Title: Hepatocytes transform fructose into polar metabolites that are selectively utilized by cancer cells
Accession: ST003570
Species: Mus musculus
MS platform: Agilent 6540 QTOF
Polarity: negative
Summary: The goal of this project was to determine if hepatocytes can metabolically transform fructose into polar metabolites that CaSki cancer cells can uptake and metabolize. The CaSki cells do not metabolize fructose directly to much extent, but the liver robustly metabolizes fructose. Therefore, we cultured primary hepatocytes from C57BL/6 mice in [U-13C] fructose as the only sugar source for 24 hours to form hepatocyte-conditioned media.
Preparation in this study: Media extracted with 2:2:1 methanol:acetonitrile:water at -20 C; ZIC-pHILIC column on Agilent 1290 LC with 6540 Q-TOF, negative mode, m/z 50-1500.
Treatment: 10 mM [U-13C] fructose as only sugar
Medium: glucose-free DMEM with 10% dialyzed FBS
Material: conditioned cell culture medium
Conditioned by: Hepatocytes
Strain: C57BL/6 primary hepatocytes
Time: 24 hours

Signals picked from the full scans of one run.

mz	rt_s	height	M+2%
394.885	1088	7.5e2	-
196.869	1089	9.5e2	-
235.957	1090	2.0e3	-
192.026	1090	1.2e3	-
325.186	1090	8.4e2	-
177.007	1090	6.7e2	-
570.850	1090	6.1e2	-
372.969	1090	5.6e2	-
182.992	1091	7.3e2	-
128.039	1091	6.7e2	-
166.960	1091	5.6e2	-
60.996	1092	1.2e3	-
138.994	1092	1.2e3	-
262.959	1092	7.2e2	-
117.955	1092	7.0e2	-
150.097	1092	5.9e2	-
592.836	1092	5.7e2	-
138.990	1093	7.6e2	-
488.967	1093	6.6e2	-
96.976	1094	1.5e3	-
694.961	1094	8.5e2	-
180.992	1095	6.1e2	-
258.921	1096	5.8e2	-
282.986	1097	7.0e2	-
230.990	1098	1.3e3	-
644.965	1098	1.1e3	-
240.996	1098	9.2e2	-
416.867	1098	6.6e2	-
60.994	1099	1.2e3	-
178.842	1099	9.3e2	-
104.000	1099	5.8e2	-
142.016	1100	1.6e3	-
350.921	1100	7.6e2	-
61.008	1100	6.7e2	-
123.994	1100	6.5e2	-
284.267	1100	6.4e2	-
290.992	1100	5.8e2	-
426.844	1101	8.3e2	-
166.962	1101	7.9e2	-
340.908	1101	7.1e2	-
